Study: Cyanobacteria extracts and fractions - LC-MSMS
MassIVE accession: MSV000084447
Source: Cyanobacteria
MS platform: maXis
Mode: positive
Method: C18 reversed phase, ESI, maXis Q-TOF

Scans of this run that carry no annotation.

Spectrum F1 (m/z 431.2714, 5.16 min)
<pre>
- 93.041; 4%
- 105.042; 4%
- 106.023; 6%
- 135.092; 4%
- 143.064; 4%
- 145.038; 15%
- 145.079; 11%
- 157.079; 6%
- 159.097; 5%
- 163.050; 6%
- 185.111; 5%
- 233.208; 4%
- 251.226; 5%
- 280.250; 5%
- 389.222; 13%
- 390.227; 7%
- 429.271; 6%
- 431.270; 100%
</pre>

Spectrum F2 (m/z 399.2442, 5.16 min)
<pre>
- 105.043; 67%
- 119.060; 71%
- 131.061; 70%
- 143.062; 88%
- 145.078; 72%
- 147.094; 61%
- 155.063; 55%
- 157.080; 100%
- 159.096; 80%
- 169.080; 74%
- 171.096; 74%
- 183.098; 83%
- 185.113; 91%
- 197.114; 88%
- 211.131; 65%
- 213.146; 59%
- 253.180; 62%
- 399.243; 71%
</pre>

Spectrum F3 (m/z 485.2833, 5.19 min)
<pre>
- 116.044; 32%
- 143.062; 6%
- 155.010; 32%
- 158.060; 17%
- 221.062; 7%
- 237.094; 16%
- 313.194; 11%
- 331.206; 17%
- 339.233; 15%
- 368.240; 8%
- 406.323; 17%
- 421.227; 9%
- 424.337; 31%
- 425.339; 8%
- 453.256; 36%
- 454.259; 13%
- 483.412; 100%
- 485.283; 65%
</pre>

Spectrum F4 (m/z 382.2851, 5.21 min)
<pre>
- 79.024; 2%
- 95.057; 2%
- 105.041; 3%
- 149.021; 2%
- 157.080; 2%
- 173.081; 3%
- 201.147; 1%
- 269.117; 2%
- 284.144; 3%
- 295.184; 2%
- 313.195; 2%
- 331.205; 5%
- 332.213; 1%
- 339.181; 2%
- 341.194; 1%
- 350.226; 2%
- 368.243; 2%
- 382.284; 100%
</pre>

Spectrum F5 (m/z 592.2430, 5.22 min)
<pre>
- 302.197; 100%
- 303.201; 19%
- 330.194; 52%
- 331.198; 10%
- 367.273; 3%
- 388.239; 6%
- 389.241; 3%
- 590.244; 40%
- 592.242; 40%
</pre>

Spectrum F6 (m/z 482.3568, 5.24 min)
<pre>
- 86.067; 13%
- 104.080; 87%
- 105.083; 6%
- 116.045; 34%
- 124.975; 24%
- 158.059; 20%
- 184.054; 78%
- 185.057; 7%
- 377.295; 25%
- 393.290; 100%
- 394.294; 25%
- 395.207; 8%
- 406.325; 17%
- 413.216; 5%
- 424.337; 30%
- 425.341; 8%
- 480.362; 10%
- 482.356; 48%
</pre>

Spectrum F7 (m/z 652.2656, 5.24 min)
<pre>
- 246.168; 6%
- 302.198; 25%
- 303.201; 5%
- 330.194; 25%
- 331.197; 5%
- 362.222; 60%
- 363.226; 13%
- 388.238; 3%
- 390.218; 85%
- 391.221; 21%
- 392.223; 3%
- 448.262; 19%
- 449.265; 5%
- 590.245; 10%
- 591.247; 3%
- 592.243; 10%
- 650.267; 100%
- 652.265; 98%
</pre>

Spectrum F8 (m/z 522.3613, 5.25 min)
<pre>
- 86.067; 5%
- 104.079; 22%
- 124.975; 6%
- 184.054; 100%
- 185.057; 6%
- 236.133; 17%
- 258.095; 2%
- 339.280; 3%
- 504.347; 6%
</pre>

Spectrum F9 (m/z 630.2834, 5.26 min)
<pre>
- 112.049; 78%
- 125.035; 13%
- 125.071; 16%
- 139.088; 16%
- 142.099; 12%
- 143.047; 19%
- 149.073; 12%
- 156.116; 23%
- 175.091; 22%
- 193.103; 17%
- 194.100; 14%
- 212.147; 15%
- 224.184; 100%
- 225.188; 16%
- 280.214; 52%
- 330.233; 27%
- 348.244; 20%
- 547.358; 11%
</pre>

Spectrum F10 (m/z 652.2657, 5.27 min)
<pre>
- 246.168; 8%
- 302.198; 30%
- 303.201; 6%
- 330.194; 31%
- 331.198; 7%
- 362.222; 66%
- 363.224; 15%
- 388.237; 4%
- 390.218; 96%
- 391.222; 22%
- 448.262; 20%
- 449.265; 5%
- 536.349; 5%
- 564.345; 5%
- 590.244; 10%
- 592.242; 10%
- 650.267; 100%
- 652.265; 97%
</pre>

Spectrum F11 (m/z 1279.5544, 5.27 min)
<pre>
- 362.222; 5%
- 390.218; 4%
- 448.263; 3%
- 650.267; 100%
- 651.270; 36%
- 652.265; 99%
- 653.268; 31%
- 654.270; 6%
</pre>

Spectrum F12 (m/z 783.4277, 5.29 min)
<pre>
- 313.259; 1%
- 488.263; 2%
- 489.267; 1%
- 783.428; 100%
</pre>

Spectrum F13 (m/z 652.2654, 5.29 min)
<pre>
- 246.168; 8%
- 302.197; 30%
- 330.193; 25%
- 362.222; 63%
- 363.224; 13%
- 390.218; 85%
- 391.222; 23%
- 448.262; 21%
- 449.266; 5%
- 470.341; 6%
- 488.353; 8%
- 518.338; 5%
- 536.351; 5%
- 590.242; 8%
- 592.243; 10%
- 593.244; 5%
- 650.267; 100%
- 652.265; 90%
</pre>

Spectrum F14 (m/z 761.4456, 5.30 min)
<pre>
- 134.072; 5%
- 135.056; 22%
- 136.059; 2%
- 268.156; 36%
- 269.160; 7%
- 296.153; 100%
- 297.156; 22%
- 298.158; 2%
- 338.234; 5%
- 409.242; 93%
- 410.245; 27%
- 411.248; 4%
- 633.402; 6%
- 634.404; 3%
</pre>

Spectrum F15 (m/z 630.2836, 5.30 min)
<pre>
- 112.049; 76%
- 135.056; 34%
- 139.088; 15%
- 143.046; 18%
- 156.116; 24%
- 175.091; 20%
- 193.103; 18%
- 194.099; 14%
- 212.148; 13%
- 224.184; 100%
- 225.189; 12%
- 268.156; 35%
- 280.215; 43%
- 296.153; 84%
- 330.232; 19%
- 348.244; 19%
- 409.242; 70%
- 547.357; 31%
</pre>

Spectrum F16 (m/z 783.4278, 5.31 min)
<pre>
- 375.177; 1%
- 488.263; 4%
- 489.269; 1%
- 783.428; 100%
</pre>

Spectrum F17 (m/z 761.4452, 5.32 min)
<pre>
- 79.024; 2%
- 134.072; 6%
- 135.057; 26%
- 136.060; 3%
- 268.156; 38%
- 269.160; 7%
- 296.153; 100%
- 297.156; 25%
- 298.160; 3%
- 338.235; 5%
- 409.242; 84%
- 410.245; 25%
- 411.248; 4%
- 633.401; 5%
- 634.404; 2%
</pre>

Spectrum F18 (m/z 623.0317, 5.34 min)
<pre>
- 269.923; 4%
- 289.932; 6%
- 331.945; 10%
- 351.952; 7%
- 353.947; 5%
- 393.963; 20%
- 395.960; 4%
- 413.970; 12%
- 415.967; 11%
- 455.983; 15%
- 457.978; 6%
- 475.990; 18%
- 477.985; 30%
- 540.004; 89%
- 541.008; 10%
- 558.016; 27%
- 559.018; 4%
- 623.032; 100%
</pre>

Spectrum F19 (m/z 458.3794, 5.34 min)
<pre>
- 97.073; 1%
- 116.045; 4%
- 144.078; 3%
- 158.059; 2%
- 162.093; 1%
- 236.134; 1%
- 379.152; 4%
- 380.155; 1%
- 380.310; 2%
- 395.208; 1%
- 397.167; 5%
- 398.319; 3%
- 415.176; 10%
- 416.185; 1%
- 433.189; 15%
- 434.191; 2%
- 451.197; 11%
- 458.380; 100%
</pre>

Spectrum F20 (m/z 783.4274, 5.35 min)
<pre>
- 313.261; 8%
- 314.267; 2%
- 379.156; 1%
- 405.193; 3%
- 415.175; 2%
- 423.203; 4%
- 433.190; 6%
- 451.195; 3%
- 488.261; 3%
- 489.265; 2%
- 741.355; 3%
- 759.365; 5%
- 760.370; 2%
- 777.377; 2%
- 779.523; 2%
- 780.527; 5%
- 781.530; 3%
- 783.427; 100%
</pre>

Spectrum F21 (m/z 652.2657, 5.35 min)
<pre>
- 246.169; 6%
- 302.198; 32%
- 303.202; 11%
- 330.194; 30%
- 362.221; 67%
- 363.228; 13%
- 385.169; 5%
- 388.237; 7%
- 390.218; 89%
- 391.222; 22%
- 392.257; 8%
- 448.260; 24%
- 590.246; 11%
- 592.242; 13%
- 649.443; 7%
- 650.267; 100%
- 650.466; 17%
- 652.265; 96%
</pre>

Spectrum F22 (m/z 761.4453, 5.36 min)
<pre>
- 107.058; 4%
- 134.075; 4%
- 135.058; 23%
- 268.155; 41%
- 269.162; 6%
- 296.153; 100%
- 297.157; 18%
- 338.233; 4%
- 409.242; 74%
- 410.243; 26%
- 411.248; 4%
- 433.187; 4%
- 451.200; 6%
- 633.402; 6%
- 721.383; 7%
- 739.399; 6%
- 758.468; 4%
- 759.489; 4%
</pre>

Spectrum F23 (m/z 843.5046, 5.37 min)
<pre>
- 385.172; 1%
- 433.190; 1%
- 447.221; 1%
- 569.330; 15%
- 570.335; 4%
- 571.334; 1%
- 592.307; 1%
- 608.303; 1%
- 675.435; 1%
- 712.408; 3%
- 713.414; 1%
- 730.420; 18%
- 731.421; 11%
- 732.421; 2%
- 773.416; 1%
- 777.372; 1%
- 841.567; 1%
- 843.504; 100%
</pre>

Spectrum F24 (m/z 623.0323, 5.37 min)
<pre>
- 269.922; 4%
- 287.934; 4%
- 289.930; 5%
- 331.943; 8%
- 351.953; 5%
- 393.964; 14%
- 413.970; 11%
- 415.966; 11%
- 455.982; 14%
- 457.981; 5%
- 475.989; 14%
- 477.984; 28%
- 540.004; 79%
- 541.008; 7%
- 558.015; 25%
- 623.031; 100%
</pre>

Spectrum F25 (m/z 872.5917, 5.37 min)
<pre>
- 133.062; 3%
- 140.084; 10%
- 168.082; 5%
- 196.115; 37%
- 197.119; 5%
- 225.112; 3%
- 281.174; 77%
- 282.178; 14%
- 394.263; 100%
- 395.266; 25%
- 396.266; 5%
- 507.351; 91%
- 508.355; 31%
- 509.362; 6%
- 620.439; 84%
- 621.442; 38%
- 622.448; 5%
- 869.586; 4%
</pre>

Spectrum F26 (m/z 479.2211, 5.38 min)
<pre>
- 105.043; 23%
- 155.045; 9%
- 199.077; 11%
- 377.197; 13%
- 379.155; 19%
- 395.207; 24%
- 397.164; 20%
- 411.120; 11%
- 415.177; 34%
- 416.178; 18%
- 433.187; 100%
- 434.192; 25%
- 449.161; 23%
- 451.199; 88%
- 452.203; 16%
- 453.199; 9%
- 472.183; 11%
- 474.217; 16%
</pre>

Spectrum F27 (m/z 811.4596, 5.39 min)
<pre>
- 385.171; 1%
- 548.266; 2%
- 549.267; 1%
- 809.449; 35%
- 811.459; 100%
</pre>

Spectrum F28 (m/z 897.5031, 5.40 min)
<pre>
- 895.581; 1%
- 897.504; 100%
</pre>

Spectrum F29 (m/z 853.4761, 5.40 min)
<pre>
- 853.476; 100%
- 853.597; 1%
</pre>

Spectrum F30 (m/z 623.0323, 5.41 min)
<pre>
- 289.930; 5%
- 331.943; 7%
- 351.953; 6%
- 393.964; 15%
- 413.971; 10%
- 415.965; 10%
- 455.982; 15%
- 457.979; 5%
- 475.990; 17%
- 477.985; 28%
- 540.005; 77%
- 541.006; 10%
- 558.015; 25%
- 559.019; 4%
- 623.032; 100%
</pre>

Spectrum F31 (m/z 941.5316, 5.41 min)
<pre>
- 385.173; 1%
- 747.382; 1%
- 941.530; 100%
</pre>

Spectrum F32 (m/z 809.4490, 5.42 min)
<pre>
- 385.171; 1%
- 548.265; 2%
- 549.266; 1%
- 809.449; 100%
</pre>

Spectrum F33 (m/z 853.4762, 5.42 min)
<pre>
- 385.174; 1%
- 853.476; 100%
</pre>

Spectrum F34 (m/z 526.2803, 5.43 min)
<pre>
- 105.043; 6%
- 106.045; 1%
- 126.031; 1%
- 133.060; 1%
- 195.095; 1%
- 225.112; 1%
- 287.135; 1%
- 308.186; 3%
- 309.188; 1%
- 523.270; 5%
- 523.774; 4%
- 524.275; 1%
- 526.280; 100%
</pre>

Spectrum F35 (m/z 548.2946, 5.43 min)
<pre>
- 105.043; 5%
- 133.063; 1%
- 184.053; 1%
- 385.169; 1%
- 433.187; 1%
- 545.285; 4%
- 545.788; 3%
- 546.291; 2%
- 548.294; 100%
</pre>

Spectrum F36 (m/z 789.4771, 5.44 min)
<pre>
- 100.084; 27%
- 101.087; 3%
- 195.094; 5%
- 236.185; 21%
- 237.189; 4%
- 264.182; 100%
- 265.185; 17%
- 308.185; 25%
- 309.190; 4%
- 526.281; 8%
- 527.282; 4%
- 571.383; 3%
</pre>

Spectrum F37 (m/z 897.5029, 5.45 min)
<pre>
- 897.504; 100%
</pre>

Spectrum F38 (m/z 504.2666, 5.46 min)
<pre>
- 105.042; 10%
- 379.153; 5%
- 397.166; 7%
- 398.172; 1%
- 415.177; 8%
- 416.173; 2%
- 433.188; 28%
- 434.190; 7%
- 435.190; 2%
- 451.200; 23%
- 452.202; 5%
- 453.199; 2%
- 456.201; 3%
- 474.217; 2%
- 501.257; 9%
- 501.760; 7%
- 502.262; 4%
- 504.267; 100%
</pre>

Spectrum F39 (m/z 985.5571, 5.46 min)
<pre>
- 313.262; 1%
- 385.169; 1%
- 982.615; 1%
- 985.557; 100%
</pre>

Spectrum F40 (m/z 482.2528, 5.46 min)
<pre>
- 104.079; 2%
- 105.042; 16%
- 225.111; 1%
- 277.088; 2%
- 359.185; 2%
- 377.194; 1%
- 395.207; 5%
- 396.209; 2%
- 433.188; 6%
- 434.188; 2%
- 451.200; 4%
- 457.226; 2%
- 474.217; 2%
- 479.242; 29%
- 479.746; 21%
- 480.244; 6%
- 480.751; 2%
- 482.252; 100%
</pre>

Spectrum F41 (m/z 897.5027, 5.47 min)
<pre>
- 897.503; 100%
</pre>

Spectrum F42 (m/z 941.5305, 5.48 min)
<pre>
- 385.167; 1%
- 941.530; 100%
</pre>

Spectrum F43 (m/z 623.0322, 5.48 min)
<pre>
- 289.932; 4%
- 331.944; 7%
- 351.951; 5%
- 393.963; 15%
- 413.971; 8%
- 415.967; 9%
- 455.982; 13%
- 457.978; 5%
- 475.990; 15%
- 477.985; 29%
- 540.004; 78%
- 541.006; 8%
- 558.015; 24%
- 623.032; 100%
</pre>

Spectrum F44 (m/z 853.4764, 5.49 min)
<pre>
- 105.042; 1%
- 106.043; 1%
- 140.083; 1%
- 184.054; 1%
- 188.107; 2%
- 215.098; 1%
- 230.061; 1%
- 385.171; 1%
- 386.184; 1%
- 420.184; 1%
- 580.799; 1%
- 623.118; 1%
- 666.262; 1%
- 850.454; 1%
- 851.422; 1%
- 851.480; 1%
- 851.553; 1%
- 853.476; 100%
</pre>

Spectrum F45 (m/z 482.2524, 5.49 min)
<pre>
- 105.041; 15%
- 127.011; 7%
- 359.191; 6%
- 377.195; 9%
- 379.149; 9%
- 394.291; 6%
- 395.208; 39%
- 396.215; 9%
- 413.222; 16%
- 419.212; 6%
- 433.187; 26%
- 451.204; 15%
- 474.217; 9%
- 475.210; 7%
- 479.243; 36%
- 479.750; 19%
- 480.246; 8%
- 482.250; 100%
</pre>

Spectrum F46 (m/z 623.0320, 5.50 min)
<pre>
- 289.932; 7%
- 290.913; 4%
- 329.950; 5%
- 331.944; 9%
- 351.952; 8%
- 393.963; 21%
- 395.960; 4%
- 413.971; 14%
- 415.966; 12%
- 455.982; 18%
- 457.978; 4%
- 475.988; 19%
- 477.985; 36%
- 478.984; 5%
- 540.004; 91%
- 541.009; 10%
- 558.015; 31%
- 623.032; 100%
</pre>

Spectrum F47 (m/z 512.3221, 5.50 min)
<pre>
- 87.015; 1%
- 89.031; 1%
- 133.060; 1%
- 144.057; 1%
- 177.093; 1%
- 385.176; 1%
- 453.189; 1%
- 489.220; 1%
- 509.314; 3%
- 509.814; 2%
- 510.318; 1%
- 510.813; 1%
- 512.321; 100%
</pre>

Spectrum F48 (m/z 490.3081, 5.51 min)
<pre>
- 71.055; 1%
- 85.073; 1%
- 89.030; 2%
- 102.040; 1%
- 105.043; 1%
- 133.065; 1%
- 177.091; 1%
- 225.111; 1%
- 377.198; 1%
- 395.201; 1%
- 415.215; 1%
- 487.296; 3%
- 487.797; 2%
- 488.297; 1%
- 490.307; 100%
</pre>

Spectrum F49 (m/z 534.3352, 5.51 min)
<pre>
- 89.031; 1%
- 133.062; 1%
- 531.325; 4%
- 531.829; 1%
- 532.334; 1%
- 534.335; 100%
</pre>

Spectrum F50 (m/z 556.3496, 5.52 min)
<pre>
- 133.062; 1%
- 553.339; 2%
- 553.837; 1%
- 554.348; 1%
- 556.350; 100%
</pre>

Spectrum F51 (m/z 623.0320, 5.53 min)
<pre>
- 269.924; 4%
- 289.931; 6%
- 291.925; 4%
- 331.944; 10%
- 351.951; 6%
- 353.947; 4%
- 393.964; 18%
- 395.959; 4%
- 413.971; 11%
- 415.966; 12%
- 455.983; 15%
- 457.977; 6%
- 475.990; 19%
- 477.985; 34%
- 540.003; 87%
- 541.007; 11%
- 558.016; 29%
- 623.031; 100%
</pre>

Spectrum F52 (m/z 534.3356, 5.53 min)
<pre>
- 531.325; 2%
- 531.828; 3%
- 532.334; 1%
- 534.335; 100%
</pre>

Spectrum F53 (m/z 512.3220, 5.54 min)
<pre>
- 85.073; 1%
- 89.032; 1%
- 133.063; 1%
- 177.094; 1%
- 385.172; 1%
- 489.218; 1%
- 509.314; 3%
- 509.817; 3%
- 510.315; 1%
- 512.322; 100%
</pre>

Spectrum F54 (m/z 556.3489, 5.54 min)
<pre>
- 85.071; 1%
- 89.031; 1%
- 133.062; 1%
- 553.343; 2%
- 553.839; 1%
- 554.353; 1%
- 556.349; 100%
</pre>

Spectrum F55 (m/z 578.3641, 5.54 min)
<pre>
- 133.065; 1%
- 301.136; 1%
- 512.330; 1%
- 575.355; 2%
- 575.859; 2%
- 576.354; 1%
- 578.362; 100%
</pre>

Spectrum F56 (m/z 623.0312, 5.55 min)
<pre>
- 287.934; 4%
- 289.931; 6%
- 291.926; 4%
- 331.945; 11%
- 351.951; 8%
- 353.947; 5%
- 373.956; 5%
- 393.964; 20%
- 413.971; 13%
- 415.967; 13%
- 455.983; 18%
- 457.980; 6%
- 475.989; 22%
- 477.986; 32%
- 540.004; 96%
- 541.007; 11%
- 558.015; 31%
- 623.032; 100%
</pre>

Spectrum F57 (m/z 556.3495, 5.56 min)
<pre>
- 89.029; 1%
- 133.063; 1%
- 177.090; 1%
- 317.183; 1%
- 553.341; 2%
- 553.843; 2%
- 554.352; 1%
- 554.849; 1%
- 556.349; 100%
</pre>

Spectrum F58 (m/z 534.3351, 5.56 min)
<pre>
- 89.029; 1%
- 133.061; 1%
- 262.911; 1%
- 531.324; 2%
- 531.832; 2%
- 532.342; 1%
- 534.335; 100%
</pre>

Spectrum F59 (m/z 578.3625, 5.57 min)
<pre>
- 89.029; 1%
- 133.061; 1%
- 177.090; 1%
- 317.180; 1%
- 411.093; 1%
- 575.355; 1%
- 575.853; 1%
- 576.353; 1%
- 578.363; 100%
</pre>

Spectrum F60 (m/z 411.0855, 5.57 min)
<pre>
- 119.061; 3%
- 140.947; 2%
- 147.095; 3%
- 411.085; 100%
</pre>

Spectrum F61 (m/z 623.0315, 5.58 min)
<pre>
- 269.923; 4%
- 289.931; 6%
- 331.943; 9%
- 351.950; 6%
- 393.963; 18%
- 395.960; 4%
- 413.970; 13%
- 415.966; 12%
- 455.983; 16%
- 457.979; 4%
- 475.988; 18%
- 477.985; 31%
- 540.003; 83%
- 541.006; 10%
- 558.015; 27%
- 559.018; 4%
- 623.032; 100%
</pre>

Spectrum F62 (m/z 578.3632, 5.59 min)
<pre>
- 133.058; 1%
- 282.104; 1%
- 318.275; 1%
- 370.841; 1%
- 428.137; 1%
- 499.204; 4%
- 500.208; 2%
- 516.207; 2%
- 532.237; 4%
- 557.216; 2%
- 559.343; 1%
- 560.005; 2%
- 575.029; 1%
- 575.236; 3%
- 575.355; 2%
- 576.232; 4%
- 576.857; 1%
- 578.363; 100%
</pre>

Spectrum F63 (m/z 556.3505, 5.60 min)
<pre>
- 89.032; 3%
- 133.062; 5%
- 149.038; 2%
- 221.115; 3%
- 236.909; 2%
- 248.107; 2%
- 354.889; 3%
- 553.343; 3%
- 553.848; 3%
- 554.343; 2%
- 556.351; 100%
</pre>

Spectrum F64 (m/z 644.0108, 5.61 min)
<pre>
- 177.090; 17%
- 227.129; 9%
- 232.925; 8%
- 301.205; 9%
- 372.888; 9%
- 449.690; 8%
- 549.359; 9%
- 578.933; 8%
- 607.381; 24%
- 640.378; 12%
- 640.890; 9%
- 641.435; 90%
- 641.882; 15%
- 641.934; 100%
- 642.424; 28%
- 644.007; 22%
</pre>

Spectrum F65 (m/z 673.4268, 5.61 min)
<pre>
- 89.033; 2%
- 133.061; 7%
- 168.084; 1%
- 215.098; 1%
- 398.902; 1%
- 428.944; 1%
- 437.139; 1%
- 462.911; 1%
- 583.788; 1%
- 607.895; 1%
- 640.213; 1%
- 652.876; 1%
- 670.414; 2%
- 671.356; 2%
- 673.425; 100%
</pre>

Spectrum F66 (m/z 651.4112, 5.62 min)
<pre>
- 70.032; 1%
- 102.038; 1%
- 133.063; 5%
- 173.080; 1%
- 188.087; 2%
- 252.878; 1%
- 390.230; 2%
- 391.232; 1%
- 489.497; 1%
- 519.110; 1%
- 534.812; 2%
- 585.364; 1%
- 630.369; 1%
- 648.052; 2%
- 648.385; 1%
- 648.594; 1%
- 648.894; 2%
- 651.412; 100%
</pre>

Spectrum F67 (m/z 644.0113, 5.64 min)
<pre>
- 89.028; 21%
- 166.070; 22%
- 203.126; 19%
- 236.909; 33%
- 265.152; 20%
- 304.900; 32%
- 502.498; 21%
- 640.894; 23%
- 641.430; 82%
- 641.943; 100%
- 642.437; 52%
- 644.015; 94%
</pre>

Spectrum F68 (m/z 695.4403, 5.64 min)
<pre>
- 85.072; 1%
- 133.060; 3%
- 140.082; 1%
- 188.084; 2%
- 235.162; 1%
- 663.193; 1%
- 688.302; 1%
- 692.428; 4%
- 692.929; 1%
- 693.464; 2%
- 695.439; 100%
</pre>

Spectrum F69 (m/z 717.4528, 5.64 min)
<pre>
- 70.035; 1%
- 85.072; 1%
- 89.032; 2%
- 124.055; 1%
- 133.063; 4%
- 144.054; 1%
- 155.077; 3%
- 166.073; 1%
- 177.090; 3%
- 199.106; 2%
- 221.117; 2%
- 401.226; 1%
- 456.811; 1%
- 588.328; 1%
- 714.450; 2%
- 714.961; 1%
- 715.482; 2%
- 717.454; 100%
</pre>

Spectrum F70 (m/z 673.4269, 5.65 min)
<pre>
- 89.030; 4%
- 133.062; 4%
- 134.063; 2%
- 166.072; 4%
- 177.092; 3%
- 200.929; 2%
- 226.939; 2%
- 262.907; 3%
- 330.897; 2%
- 355.190; 2%
- 393.060; 2%
- 670.386; 2%
- 670.924; 5%
- 671.379; 3%
- 671.912; 3%
- 673.425; 100%
</pre>

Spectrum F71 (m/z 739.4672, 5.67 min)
<pre>
- 85.071; 1%
- 87.016; 1%
- 89.031; 3%
- 133.062; 5%
- 155.079; 2%
- 177.095; 2%
- 199.192; 2%
- 215.097; 1%
- 331.163; 2%
- 398.885; 1%
- 416.037; 1%
- 441.932; 1%
- 596.866; 1%
- 600.984; 1%
- 736.460; 1%
- 736.972; 2%
- 737.444; 1%
- 739.468; 100%
</pre>

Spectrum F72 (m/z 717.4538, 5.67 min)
<pre>
- 89.033; 2%
- 117.066; 1%
- 133.059; 2%
- 142.073; 2%
- 177.093; 2%
- 265.146; 1%
- 400.223; 1%
- 536.817; 1%
- 598.312; 1%
- 629.304; 1%
- 647.094; 1%
- 714.450; 1%
- 715.461; 2%
- 715.944; 1%
- 717.454; 100%
</pre>

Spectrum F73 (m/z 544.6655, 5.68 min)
<pre>
- 89.031; 3%
- 117.063; 1%
- 124.058; 1%
- 133.060; 3%
- 144.053; 1%
- 166.067; 1%
- 177.092; 3%
- 277.080; 1%
- 456.223; 1%
- 463.243; 1%
- 517.125; 1%
- 519.596; 1%
- 525.282; 1%
- 525.321; 1%
- 525.641; 2%
- 542.659; 11%
- 542.988; 15%
- 544.663; 100%
</pre>

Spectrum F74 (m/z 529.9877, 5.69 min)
<pre>
- 89.030; 2%
- 102.040; 1%
- 133.061; 3%
- 134.067; 1%
- 177.090; 2%
- 180.958; 1%
- 188.086; 1%
- 274.907; 1%
- 324.881; 1%
- 331.206; 1%
- 333.178; 1%
- 375.195; 2%
- 377.207; 1%
- 525.282; 1%
- 527.983; 19%
- 528.314; 12%
- 529.988; 100%
</pre>
